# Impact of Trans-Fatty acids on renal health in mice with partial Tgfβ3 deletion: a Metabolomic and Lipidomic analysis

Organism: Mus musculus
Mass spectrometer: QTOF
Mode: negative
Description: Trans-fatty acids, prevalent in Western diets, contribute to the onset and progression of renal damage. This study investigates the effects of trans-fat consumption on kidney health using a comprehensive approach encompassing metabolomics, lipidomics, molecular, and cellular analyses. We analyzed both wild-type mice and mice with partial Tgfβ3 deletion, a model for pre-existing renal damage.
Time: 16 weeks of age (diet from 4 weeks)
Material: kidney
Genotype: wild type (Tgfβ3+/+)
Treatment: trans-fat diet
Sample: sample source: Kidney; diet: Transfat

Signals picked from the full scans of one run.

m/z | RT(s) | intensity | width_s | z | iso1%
328.957 | 905 | 1.1e3 | 33 | - | -
986.505 | 905 | 1.0e3 | 8 | - | -
950.506 | 906 | 2.2e3 | 40 | 1 | 67
1051.504 | 906 | 9.5e2 | 36 | - | -
940.549 | 907 | 2.9e3 | 34 | - | -
281.007 | 907 | 2.6e3 | 46 | - | -
981.522 | 907 | 2.6e3 | 35 | - | -
934.524 | 907 | 1.3e3 | 35 | - | -
1009.538 | 907 | 1.1e3 | 71 | - | -
796.537 | 907 | 1.0e3 | 29 | - | -
923.628 | 908 | 2.2e3 | 11 | 1 | 51
1018.496 | 908 | 1.3e3 | 37 | - | -
1040.538 | 908 | 1.2e3 | 54 | - | -
201.897 | 908 | 9.5e2 | 43 | - | -
1118.486 | 908 | 9.4e2 | 33 | - | -
808.584 | 909 | 1.1e3 | 18 | - | -
376.928 | 909 | 1.0e3 | 57 | - | -
922.552 | 909 | 9.5e2 | 4 | - | -
967.538 | 910 | 1.7e3 | 34 | - | -
341.109 | 910 | 1.0e3 | 92 | - | -
221.975 | 910 | 9.6e2 | 8 | - | -
221.025 | 911 | 1.7e3 | 109 | - | -
751.458 | 911 | 1.3e3 | 24 | - | -
941.551 | 912 | 1.6e3 | 36 | 1 | 54
96.939 | 913 | 9.8e2 | 20 | - | -
168.989 | 913 | 9.7e2 | 7 | - | -
964.134 | 914 | 1.6e3 | 123 | - | -
164.929 | 914 | 9.5e2 | 43 | - | -
986.452 | 915 | 1.9e3 | 24 | - | -
770.382 | 915 | 1.1e3 | 22 | - | -
610.541 | 916 | 2.6e3 | 11 | 1 | 36
1140.762 | 916 | 1.5e3 | 9 | - | -
709.465 | 916 | 1.1e3 | 13 | - | -
740.084 | 916 | 9.9e2 | 63 | - | -
328.957 | 917 | 1.1e3 | 18 | - | -
1054.441 | 917 | 9.5e2 | 21 | - | -
919.463 | 918 | 2.1e3 | 28 | 1 | 72
1004.045 | 918 | 1.6e3 | 16 | 1 | 67
821.557 | 918 | 1.2e3 | 34 | - | -
882.608 | 918 | 1.1e3 | 27 | - | -
1008.535 | 918 | 1.1e3 | 27 | - | -
311.962 | 918 | 1.1e3 | 52 | - | -
340.984 | 918 | 9.8e2 | 17 | - | -
902.490 | 919 | 1.4e3 | 20 | - | -
987.456 | 920 | 1.1e3 | 19 | 1 | 79
969.102 | 920 | 1.1e3 | 48 | - | -
1027.535 | 920 | 9.7e2 | 11 | - | -
295.992 | 921 | 1.3e3 | 59 | - | -
903.481 | 921 | 1.2e3 | 21 | 1 | 59
1038.146 | 921 | 9.8e2 | 31 | - | -
1004.542 | 922 | 1.7e3 | 21 | - | -
976.494 | 922 | 1.4e3 | 25 | - | -
1150.745 | 922 | 1.2e3 | 14 | 1 | 72
187.941 | 922 | 9.7e2 | 78 | - | -
752.550 | 922 | 9.4e2 | 36 | - | -
94.917 | 923 | 1.2e3 | 56 | - | -
248.964 | 923 | 1.1e3 | 27 | - | -
952.502 | 924 | 1.5e3 | 49 | - | -
269.131 | 924 | 1.5e3 | 162 | - | -
376.928 | 924 | 1.0e3 | 44 | - | -
68.996 | 924 | 9.9e2 | 37 | - | -
921.480 | 926 | 9.9e2 | 19 | - | -
961.447 | 926 | 9.4e2 | 30 | - | -
164.895 | 926 | 9.4e2 | 41 | - | -
857.513 | 927 | 1.2e3 | 20 | - | -
188.948 | 927 | 1.0e3 | 32 | - | -
926.510 | 927 | 2.0e3 | 24 | 1 | 51
674.512 | 927 | 1.2e3 | 16 | - | -
870.551 | 927 | 1.0e3 | 8 | - | -
1030.437 | 927 | 9.6e2 | 13 | - | -
1037.148 | 927 | 9.6e2 | 35 | - | -
160.842 | 927 | 9.5e2 | 16 | - | -
936.468 | 929 | 2.3e3 | 17 | 1 | 54
935.464 | 929 | 2.1e3 | 20 | - | -
955.545 | 929 | 1.3e3 | 18 | 1 | 65
998.565 | 929 | 1.0e3 | 43 | - | -
1004.454 | 929 | 1.0e3 | 14 | - | -
884.504 | 930 | 2.5e3 | 25 | - | -
962.452 | 930 | 1.6e3 | 28 | 1 | 63
1024.442 | 930 | 1.1e3 | 33 | - | -
893.453 | 931 | 2.6e3 | 25 | - | -
856.513 | 931 | 1.5e3 | 14 | - | -
797.533 | 931 | 1.0e3 | 25 | - | -
968.487 | 931 | 9.7e2 | 36 | - | -
955.454 | 932 | 2.8e3 | 38 | 1 | 70
878.511 | 932 | 2.0e3 | 19 | - | -
946.492 | 932 | 9.8e2 | 15 | - | -
473.284 | 933 | 1.9e3 | 108 | - | -
879.498 | 933 | 1.2e3 | 26 | - | -
888.469 | 934 | 2.0e3 | 18 | 1 | 54
313.078 | 934 | 1.8e3 | 70 | - | -
1023.442 | 934 | 1.5e3 | 44 | - | -
887.465 | 935 | 1.6e3 | 22 | - | -
1116.430 | 935 | 1.1e3 | 26 | - | -
1050.446 | 935 | 9.7e2 | 17 | - | -
981.459 | 936 | 3.0e3 | 19 | - | -
914.533 | 936 | 3.0e3 | 16 | 1 | 51
910.459 | 936 | 2.7e3 | 37 | - | -
964.483 | 936 | 2.2e3 | 22 | 1 | 72
1025.452 | 936 | 1.9e3 | 22 | 1 | 64
943.487 | 936 | 1.8e3 | 17 | 1 | 60
392.976 | 936 | 1.4e3 | 155 | - | -
98.938 | 936 | 1.3e3 | 107 | - | -
876.509 | 936 | 1.2e3 | 24 | - | -
902.595 | 936 | 1.0e3 | 23 | - | -
957.465 | 936 | 9.7e2 | 26 | - | -
983.463 | 936 | 9.4e2 | 9 | 1 | 97
900.506 | 937 | 3.2e3 | 23 | 1 | 53
970.499 | 937 | 2.9e3 | 26 | - | -
953.474 | 937 | 2.4e3 | 18 | - | -
915.473 | 937 | 2.3e3 | 18 | 1 | 83
928.514 | 937 | 2.0e3 | 17 | 1 | 93
902.439 | 937 | 1.9e3 | 13 | 1 | 53
303.233 | 937 | 1.7e3 | 19 | - | -
241.058 | 937 | 1.5e3 | 131 | - | -
865.515 | 937 | 1.1e3 | 16 | - | -
882.515 | 937 | 1.1e3 | 9 | - | -
941.475 | 937 | 9.7e2 | 29 | - | -
373.045 | 938 | 1.3e3 | 113 | - | -
947.580 | 938 | 1.2e3 | 49 | 1 | 52
925.508 | 938 | 1.2e3 | 17 | - | -
978.450 | 938 | 1.0e3 | 32 | - | -
1093.439 | 938 | 9.9e2 | 24 | 1 | 89
1029.404 | 938 | 9.6e2 | 18 | - | -
74.991 | 938 | 9.5e2 | 32 | - | -
866.464 | 939 | 2.0e3 | 19 | 1 | 71
880.519 | 939 | 1.7e3 | 25 | - | -
1047.437 | 939 | 1.6e3 | 26 | - | -
331.983 | 939 | 1.2e3 | 23 | - | -
1032.470 | 939 | 1.1e3 | 36 | - | -
161.894 | 939 | 9.7e2 | 60 | - | -
1097.384 | 939 | 9.7e2 | 13 | - | -
1021.461 | 939 | 9.4e2 | 13 | - | -
971.506 | 940 | 2.1e3 | 26 | - | -
988.693 | 940 | 2.1e3 | 13 | 1 | 62
982.459 | 940 | 2.0e3 | 23 | - | -
954.477 | 940 | 1.8e3 | 19 | - | -
824.499 | 940 | 1.3e3 | 18 | 1 | 46
948.507 | 940 | 1.1e3 | 18 | 1 | 81
864.512 | 941 | 2.1e3 | 20 | - | -
851.514 | 941 | 1.0e3 | 18 | - | -
746.383 | 942 | 1.2e3 | 22 | - | -
727.458 | 942 | 9.9e2 | 19 | - | -
225.006 | 943 | 1.5e3 | 22 | - | -
1048.442 | 944 | 2.2e3 | 25 | 1 | 62
142.993 | 944 | 9.6e2 | 19 | - | -
736.528 | 945 | 2.0e3 | 20 | 1 | 51
297.047 | 945 | 1.8e3 | 119 | - | -
481.973 | 945 | 9.5e2 | 85 | - | -
967.550 | 946 | 1.1e3 | 14 | - | -
828.628 | 948 | 1.9e3 | 27 | - | -
1008.533 | 948 | 1.5e3 | 53 | - | -
777.473 | 948 | 1.3e3 | 26 | 1 | 55
806.426 | 948 | 1.2e3 | 19 | - | -
851.570 | 948 | 1.0e3 | 5 | - | -
796.398 | 949 | 1.5e3 | 26 | 1 | 52
761.576 | 950 | 2.1e3 | 12 | - | -
126.936 | 951 | 1.2e3 | 289 | - | -
833.597 | 952 | 3.1e3 | 40 | - | -
827.628 | 952 | 2.5e3 | 47 | - | -
1007.537 | 952 | 1.5e3 | 48 | - | -
820.563 | 952 | 9.9e2 | 38 | 1 | 76
976.521 | 953 | 1.4e3 | 49 | - | -
1031.537 | 954 | 1.6e3 | 29 | - | -
1000.521 | 954 | 1.5e3 | 31 | 1 | 68
844.560 | 954 | 1.2e3 | 33 | - | -
795.567 | 954 | 1.2e3 | 48 | - | -
895.945 | 954 | 1.0e3 | 221 | - | -
966.562 | 955 | 1.8e3 | 38 | 1 | 74
152.980 | 955 | 9.7e2 | 43 | - | -
168.989 | 955 | 9.4e2 | 8 | - | -
990.563 | 956 | 2.1e3 | 35 | 1 | 54
815.600 | 957 | 2.6e3 | 44 | - | -
636.557 | 957 | 2.5e3 | 13 | 1 | 40
1014.708 | 957 | 2.2e3 | 14 | 1 | 67
236.950 | 960 | 1.3e3 | 125 | - | -
1032.537 | 960 | 1.0e3 | 41 | - | -
142.993 | 961 | 9.7e2 | 17 | - | -
984.534 | 962 | 1.2e3 | 55 | - | -
882.587 | 962 | 9.9e2 | 15 | - | -
846.457 | 962 | 9.5e2 | 14 | - | -
818.586 | 963 | 1.5e3 | 36 | 1 | 55
718.539 | 963 | 1.4e3 | 17 | - | -
889.122 | 963 | 1.1e3 | 163 | - | -
871.574 | 964 | 2.4e3 | 19 | - | -
850.568 | 964 | 1.5e3 | 72 | - | -
816.543 | 964 | 1.1e3 | 17 | - | -
224.965 | 965 | 3.1e3 | 129 | - | -
962.140 | 965 | 2.1e3 | 87 | - | -
1042.670 | 965 | 1.7e3 | 16 | - | -
682.056 | 965 | 1.5e3 | 420 | - | -
820.398 | 965 | 1.1e3 | 5 | - | -
816.654 | 967 | 3.2e3 | 14 | 1 | 56
966.100 | 967 | 3.1e3 | 57 | - | -
907.586 | 967 | 2.2e3 | 38 | 1 | 38
949.161 | 967 | 1.3e3 | 151 | - | -
270.971 | 968 | 2.6e3 | 166 | - | -
813.570 | 968 | 2.4e3 | 5 | - | -
703.544 | 968 | 1.2e3 | 26 | - | -
258.916 | 968 | 1.0e3 | 9 | - | -
